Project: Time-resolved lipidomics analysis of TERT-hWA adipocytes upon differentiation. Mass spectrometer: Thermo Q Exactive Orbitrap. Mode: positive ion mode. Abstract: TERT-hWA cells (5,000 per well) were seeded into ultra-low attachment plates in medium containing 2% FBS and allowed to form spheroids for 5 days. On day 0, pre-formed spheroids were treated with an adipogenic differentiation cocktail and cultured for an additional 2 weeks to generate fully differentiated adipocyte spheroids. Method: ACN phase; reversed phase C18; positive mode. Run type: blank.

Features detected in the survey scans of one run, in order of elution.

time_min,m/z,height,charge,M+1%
13.83,710.5195,3.8e4,-,-
13.83,328.3213,3.7e4,-,-
13.87,319.2845,4.3e4,-,-
13.87,346.0322,4.0e4,-,-
13.87,488.9560,3.5e4,-,-
13.91,293.1362,4.1e4,-,-
13.91,283.1755,3.6e4,-,-
13.91,338.3421,3.1e4,-,-
13.96,276.1194,4.2e4,-,-
13.96,338.2689,4.0e4,-,-
13.96,888.7679,3.6e4,-,-
13.96,296.2435,3.4e4,-,-
14.00,674.7755,4.0e4,-,-
14.05,448.3505,3.5e4,-,-
14.05,390.2487,3.1e4,-,-
14.09,797.6274,8.7e4,-,-
14.09,792.6719,6.4e4,-,-
14.09,278.1317,3.6e4,-,-
14.09,366.2643,3.3e4,-,-
14.18,311.1843,4.5e4,-,-
14.18,406.3296,3.6e4,-,-
14.18,279.1802,3.3e4,-,-
14.27,346.0322,3.7e4,-,-
14.36,429.3195,4.1e4,-,-
14.36,284.1860,3.9e4,-,-
14.36,300.2537,3.8e4,-,-
14.36,601.4720,3.4e4,-,-
14.40,665.4614,5.0e4,-,-
14.40,360.3110,3.2e4,-,-
14.45,702.4135,5.7e4,-,-
14.45,265.1050,3.6e4,-,-
14.45,285.2428,3.6e4,-,-
14.49,305.2522,5.1e4,-,-
14.49,420.2600,3.6e4,-,-
14.49,628.1944,3.5e4,-,-
14.49,631.8103,3.2e4,-,-
14.53,488.9562,4.1e4,-,-
14.53,327.3819,3.9e4,-,-
14.53,448.3507,3.9e4,-,-
14.53,381.3415,3.6e4,-,-
14.58,322.2228,5.0e4,-,-
14.58,355.2813,4.8e4,-,-
14.62,421.8890,4.5e4,-,-
14.62,384.3476,3.4e4,-,-
14.67,432.9191,3.4e4,-,-
14.71,261.1312,4.4e4,-,-
14.71,342.3005,3.8e4,-,-
14.71,294.2644,3.4e4,-,-
14.76,417.3777,4.3e4,-,-
14.85,328.3214,4.1e4,-,-
14.85,555.1773,4.0e4,-,-
14.85,285.1692,3.4e4,-,-
14.89,702.5371,4.4e4,-,-
14.89,289.1414,3.7e4,-,-
14.94,276.2173,5.1e4,-,-
14.94,320.2435,4.4e4,-,-
14.94,319.2846,3.7e4,-,-
14.98,800.3059,1.0e5,1,81
14.98,338.2689,4.0e4,-,-
14.98,271.2272,3.6e4,-,-
15.03,645.5435,8.2e4,-,-
15.03,286.2744,3.9e4,-,-
15.03,750.5601,3.8e4,-,-
15.03,742.7629,3.4e4,-,-
15.07,694.7193,6.4e4,-,-
15.07,631.5544,5.2e4,-,-
15.07,368.8718,4.0e4,-,-
15.07,318.1187,3.5e4,-,-
15.16,276.1809,4.4e4,-,-
15.20,538.1643,4.6e4,-,-
15.20,536.8788,3.6e4,-,-
15.25,295.9428,3.9e4,-,-
15.25,439.8723,3.9e4,-,-
15.34,640.5888,4.6e4,-,-
15.34,480.1584,4.3e4,-,-
15.34,672.7782,3.9e4,-,-
15.34,708.8184,3.5e4,-,-
15.43,258.2068,4.2e4,-,-
15.43,1042.8029,3.9e4,-,-
15.43,601.4722,3.5e4,-,-
15.52,319.2846,3.5e4,-,-
15.56,271.0331,7.9e4,-,-
15.56,341.1944,4.7e4,-,-
15.60,625.8498,4.8e4,-,-
15.65,273.1391,3.9e4,-,-
15.65,322.2956,3.9e4,-,-
15.65,312.2530,3.5e4,-,-
15.65,855.8295,3.4e4,-,-
15.65,582.8634,3.3e4,-,-
15.69,572.4369,4.2e4,-,-
15.69,311.2203,4.2e4,-,-
15.69,284.1862,3.5e4,-,-
15.74,375.2144,5.3e4,-,-
15.74,557.8645,3.8e4,-,-
15.78,688.5220,4.0e4,-,-
15.83,359.2544,3.4e4,-,-
15.83,432.9192,3.4e4,-,-
15.87,305.2521,4.2e4,-,-
15.91,304.2123,4.9e4,-,-
15.96,708.8181,3.9e4,-,-
15.96,315.1498,3.6e4,-,-
16.00,431.2383,4.7e4,-,-
16.05,489.8767,4.4e4,-,-
16.05,606.7881,4.1e4,-,-
16.05,337.1625,3.9e4,-,-
16.05,348.2022,3.8e4,-,-
16.05,325.2713,3.4e4,-,-
16.09,329.2303,7.0e4,-,-
16.09,274.1714,4.6e4,-,-
16.09,429.3194,4.6e4,-,-
16.09,427.2462,4.3e4,-,-
16.09,344.1858,3.8e4,-,-
16.09,285.1691,3.6e4,-,-
16.23,352.2336,4.7e4,-,-
16.23,420.2602,4.3e4,-,-
16.23,279.1209,4.3e4,-,-
16.23,300.2538,4.1e4,-,-
16.23,674.7755,3.6e4,-,-
16.23,353.1575,3.6e4,-,-
16.27,322.2229,4.9e4,-,-
16.27,260.1941,4.6e4,-,-
16.27,761.8241,4.6e4,-,-
16.27,399.2002,3.7e4,-,-
16.27,639.6604,3.5e4,-,-
16.32,456.2305,6.6e4,-,-
16.32,309.2838,4.1e4,-,-
16.36,513.3718,5.2e4,-,-
16.36,855.8289,3.7e4,-,-
16.40,295.9427,3.9e4,-,-
16.40,321.2058,3.9e4,-,-
16.40,359.2544,3.5e4,-,-
16.40,348.2023,3.2e4,-,-
16.45,318.1188,3.6e4,-,-
16.49,283.1755,3.9e4,-,-
16.49,585.4779,3.6e4,-,-
16.49,272.9417,3.4e4,-,-
16.54,328.2485,4.0e4,-,-
16.58,462.1473,6.3e4,-,-
16.58,642.6042,5.4e4,-,-
16.58,385.2928,3.8e4,-,-
16.63,381.3413,4.2e4,-,-
16.63,344.0351,3.9e4,-,-
16.67,273.1390,4.7e4,-,-
16.67,555.1774,4.1e4,-,-
16.71,514.8763,6.1e4,-,-
16.71,697.8503,3.7e4,-,-
16.76,271.2272,4.3e4,-,-
16.76,448.2915,4.0e4,-,-
16.76,494.8307,4.0e4,-,-
16.80,261.1313,5.0e4,-,-
16.80,417.3779,3.6e4,-,-
16.85,393.2879,4.2e4,-,-
16.85,326.2543,4.0e4,-,-
16.85,267.2320,3.7e4,-,-
16.89,368.4254,4.6e4,-,-
16.89,625.8499,4.3e4,-,-
16.89,582.8631,4.1e4,-,-
16.94,920.3130,1.1e5,1,87
16.94,285.2427,4.3e4,-,-
16.98,753.5471,6.5e4,-,-
16.98,322.2230,4.3e4,-,-
16.98,480.1584,4.2e4,-,-
16.98,631.8096,3.8e4,-,-
17.03,732.6180,1.3e5,-,-
17.03,803.5443,5.2e4,-,-
17.03,672.5261,3.9e4,-,-
17.03,544.8930,3.8e4,-,-
17.07,672.7782,4.1e4,-,-
17.07,357.2040,4.0e4,-,-
17.07,265.1050,3.4e4,-,-
17.12,327.3819,4.7e4,-,-
17.12,429.3194,4.5e4,-,-
17.12,320.2436,4.2e4,-,-
17.12,536.8788,4.0e4,-,-
17.16,721.5787,7.3e4,-,-
17.16,351.1783,4.4e4,-,-
17.25,775.2742,4.1e4,-,-
17.30,279.1210,4.0e4,-,-
17.30,353.1940,3.4e4,-,-
17.34,803.5446,5.2e4,-,-
17.38,626.2131,5.5e4,-,-
17.38,318.2279,3.9e4,-,-
17.38,276.1196,3.6e4,-,-
17.38,611.6289,3.5e4,-,-
17.43,344.1859,4.2e4,-,-
17.47,268.1547,6.1e4,-,-
17.47,888.7674,4.8e4,-,-
17.47,613.1840,4.3e4,-,-
17.47,305.1724,3.7e4,-,-
17.47,898.7966,3.6e4,-,-
17.52,305.2522,5.5e4,-,-
17.52,674.7754,4.1e4,-,-
17.52,322.2955,4.0e4,-,-
17.56,352.2338,5.8e4,-,-
17.56,628.1939,4.6e4,-,-
17.56,665.4613,4.5e4,-,-
17.56,285.2428,4.4e4,-,-
17.56,350.2179,4.2e4,-,-
17.56,432.9189,4.1e4,-,-
17.56,448.2914,3.7e4,-,-
